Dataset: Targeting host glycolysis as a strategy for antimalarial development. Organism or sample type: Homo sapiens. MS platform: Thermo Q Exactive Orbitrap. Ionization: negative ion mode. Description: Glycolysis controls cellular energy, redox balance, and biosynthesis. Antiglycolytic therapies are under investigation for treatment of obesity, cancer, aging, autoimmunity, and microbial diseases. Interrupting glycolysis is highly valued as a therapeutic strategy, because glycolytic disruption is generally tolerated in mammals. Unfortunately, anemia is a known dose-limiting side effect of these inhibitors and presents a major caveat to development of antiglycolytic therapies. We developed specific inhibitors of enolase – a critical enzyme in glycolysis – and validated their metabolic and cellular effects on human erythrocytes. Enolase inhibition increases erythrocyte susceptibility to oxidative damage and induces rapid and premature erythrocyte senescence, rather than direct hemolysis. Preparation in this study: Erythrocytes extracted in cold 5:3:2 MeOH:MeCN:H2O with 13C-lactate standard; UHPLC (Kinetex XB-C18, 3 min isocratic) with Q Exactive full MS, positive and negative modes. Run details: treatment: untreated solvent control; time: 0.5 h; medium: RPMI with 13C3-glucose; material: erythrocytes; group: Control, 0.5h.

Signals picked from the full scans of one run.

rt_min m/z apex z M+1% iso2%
1.24 290.861 6.4e4 - - -
1.24 148.979 6.2e4 - - -
1.24 330.867 5.7e4 - - -
1.24 348.966 5.7e4 - - -
1.24 250.860 5.5e4 - - -
1.24 199.069 4.8e4 - - -
1.24 136.942 4.0e4 - - -
1.25 127.000 6.8e6 1 4 1
1.25 131.081 6.9e5 - - -
1.25 134.942 5.5e5 - - -
1.25 115.919 5.4e5 - - -
1.25 224.978 3.2e5 - - -
1.25 198.975 3.0e5 - - -
1.25 214.949 2.7e5 - - -
1.25 388.984 1.9e5 - - -
1.25 130.943 1.7e5 - - -
1.25 194.946 1.6e5 - - -
1.25 298.950 1.6e5 - - -
1.25 364.939 1.5e5 - - -
1.25 370.885 1.5e5 - - -
1.25 380.914 1.5e5 - - -
1.25 356.908 1.2e5 - - -
1.25 354.911 1.2e5 - - -
1.25 372.882 1.2e5 - - -
1.25 200.972 1.2e5 - - -
1.25 266.963 1.1e5 - - -
1.25 420.932 1.1e5 - - -
1.25 362.981 1.1e5 - - -
1.25 452.888 1.1e5 - - -
1.25 460.959 1.0e5 - - -
1.25 216.946 9.9e4 - - -
1.25 388.856 9.2e4 - - -
1.25 468.862 8.1e4 - - -
1.25 478.890 7.9e4 - - -
1.25 574.909 7.7e4 - - -
1.25 470.859 7.4e4 - - -
1.25 161.993 7.4e4 - - -
1.25 332.864 6.9e4 - - -
1.25 308.940 5.7e4 - - -
1.25 259.022 5.6e4 - - -
1.25 454.885 5.6e4 - - -
1.25 364.812 5.5e4 - - -
1.25 374.969 5.4e4 - - -
1.25 103.030 4.9e4 - - -
1.25 232.920 4.7e4 - - -
1.25 119.971 4.2e4 - - -
1.25 426.877 4.2e4 - - -
1.26 223.019 1.5e6 1 8 -
1.26 113.023 5.3e5 - - -
1.26 209.004 5.2e5 - - -
1.26 296.952 3.8e5 - - -
1.26 306.981 3.6e5 - - -
1.26 178.972 3.5e5 - - -
1.26 394.929 3.0e5 - - -
1.26 291.007 3.0e5 - - -
1.26 312.926 2.8e5 - - -
1.26 145.097 2.4e5 - - -
1.26 280.978 2.2e5 - - -
1.26 387.026 2.2e5 - - -
1.26 314.924 1.5e5 - - -
1.26 476.932 1.4e5 - - -
1.26 396.926 1.3e5 - - -
1.26 373.010 1.1e5 - - -
1.26 380.952 1.1e5 - - -
1.26 328.900 1.1e5 - - -
1.26 322.000 1.0e5 - - -
1.26 282.975 8.5e4 - - -
1.26 462.917 8.3e4 - - -
1.26 322.995 7.6e4 - - -
1.26 330.898 6.8e4 - - -
1.26 390.943 6.1e4 - - -
1.26 365.139 5.6e4 - - -
1.26 532.924 5.6e4 - - -
1.26 590.883 5.5e4 - - -
1.26 282.958 5.3e4 - - -
1.26 170.042 5.3e4 - - -
1.26 560.893 5.1e4 - - -
1.26 62.020 5.1e4 - - -
1.26 274.866 4.9e4 - - -
1.26 258.931 4.7e4 - - -
1.26 240.080 4.6e4 - - -
1.26 454.846 4.5e4 - - -
1.26 150.066 4.4e4 - - -
1.27 141.016 2.7e7 1 4 1
1.27 142.974 2.0e6 1 4 8
1.27 378.955 2.6e5 - - -
1.27 322.955 2.3e5 - - -
1.27 404.958 2.1e5 - - -
1.27 410.903 1.6e5 - - -
1.27 492.906 1.3e5 - - -
1.27 255.107 1.2e5 - - -
1.27 298.931 1.1e5 - - -
1.27 412.901 1.0e5 - - -
1.27 292.966 9.4e4 - - -
1.27 494.903 8.0e4 - - -
1.27 478.929 7.4e4 - - -
1.27 306.026 6.8e4 - - -
1.27 274.887 6.4e4 - - -
1.27 156.996 6.2e4 - - -
1.27 558.935 5.4e4 - - -
1.27 227.101 5.4e4 - - -
1.27 534.892 5.0e4 - - -
1.27 352.919 4.5e4 - - -
1.29 158.988 7.2e5 - - -
1.29 157.993 4.3e5 - - -
1.29 508.880 5.7e4 - - -
1.29 156.983 5.7e4 - - -
1.29 120.055 4.4e4 - - -
1.31 106.039 2.3e5 - - -
1.31 82.028 2.0e5 - - -
1.31 121.039 6.0e4 - - -
1.31 124.050 5.3e4 - - -
1.32 93.008 6.0e4 - - -
1.32 74.960 4.4e4 - - -
1.32 172.898 3.3e4 - - -
1.33 152.935 6.6e4 - - -
1.33 275.047 6.2e4 - - -
1.33 154.932 5.8e4 - - -
1.33 162.964 4.0e4 - - -
1.33 137.023 3.4e4 - - -
1.34 176.980 2.9e5 - - -
1.34 178.977 1.3e5 - - -
1.34 258.984 5.4e4 - - -
1.34 152.917 4.7e4 - - -
1.34 339.067 3.3e4 - - -
1.34 141.024 3.0e4 - - -
1.36 136.943 6.9e4 - - -
1.36 143.990 4.0e4 - - -
1.36 455.027 3.5e4 - - -
1.37 141.010 1.7e5 - - -
1.37 85.039 1.0e5 - - -
1.37 60.018 7.9e4 - - -
1.39 320.997 1.1e6 - - -
1.39 238.993 1.0e6 1 6 8
1.39 336.971 8.1e5 1 8 14
1.39 305.023 7.3e5 - - -
1.39 418.974 6.5e5 1 13 16
1.39 403.000 5.6e5 1 11 -
1.39 160.988 3.1e5 - - -
1.39 500.977 2.8e5 - - -
1.39 254.968 2.7e5 - - -
1.39 516.951 2.3e5 - - -
1.39 387.026 2.2e5 - - -
1.39 485.003 1.5e5 - - -
1.39 213.085 1.5e5 - - -
1.39 598.954 1.5e5 - - -
1.39 582.980 1.4e5 - - -
1.39 158.994 7.8e4 - - -
1.39 473.307 6.5e4 - - -
1.39 271.081 5.3e4 - - -
1.39 354.943 5.2e4 - - -
1.39 584.939 5.2e4 - - -
1.39 448.993 4.2e4 - - -
1.39 256.966 3.8e4 - - -
1.39 166.993 2.6e4 - - -
1.40 156.990 9.6e6 - - -
1.40 434.948 4.1e5 - - -
1.40 352.945 2.5e5 - - -
1.40 381.005 1.9e5 1 23 24
1.40 376.963 1.9e5 - - -
1.40 278.986 1.8e5 - - -
1.40 141.020 1.6e5 - - -
1.40 230.046 1.5e5 - - -
1.40 181.008 1.5e5 - - -
1.40 463.009 1.4e5 1 28 -
1.40 365.031 1.4e5 1 28 -
1.40 294.960 1.3e5 - - -
1.40 176.962 1.2e5 - - -
1.40 478.982 1.2e5 - - -
1.40 532.924 1.2e5 - - -
1.40 360.989 1.2e5 - - -
1.40 236.065 1.2e5 - - -
1.40 458.966 1.0e5 - - -
1.40 392.937 1.0e5 - - -
1.40 474.940 9.7e4 - - -
1.40 263.012 9.6e4 - - -
1.40 614.927 9.2e4 - - -
1.40 502.935 9.1e4 - - -
1.40 314.906 8.8e4 - - -
1.40 450.922 8.6e4 - - -
1.40 436.945 8.6e4 - - -
1.40 338.929 7.1e4 - - -
1.40 447.034 6.5e4 - - -
1.40 127.995 6.2e4 - - -
1.40 362.948 5.9e4 - - -
1.40 142.995 5.6e4 - - -
1.40 345.015 5.6e4 - - -
1.40 229.059 5.4e4 - - -
1.40 560.986 5.4e4 - - -
1.40 310.934 5.3e4 - - -
1.40 396.908 5.2e4 - - -
1.40 294.093 4.8e4 - - -
1.40 494.956 4.3e4 - - -
1.40 162.946 4.2e4 - - -
1.40 464.967 4.0e4 - - -
1.40 128.994 3.7e4 - - -
1.40 264.971 3.5e4 - - -
1.40 216.928 3.4e4 - - -
1.40 214.015 3.0e4 - - -
1.40 200.954 2.8e4 - - -
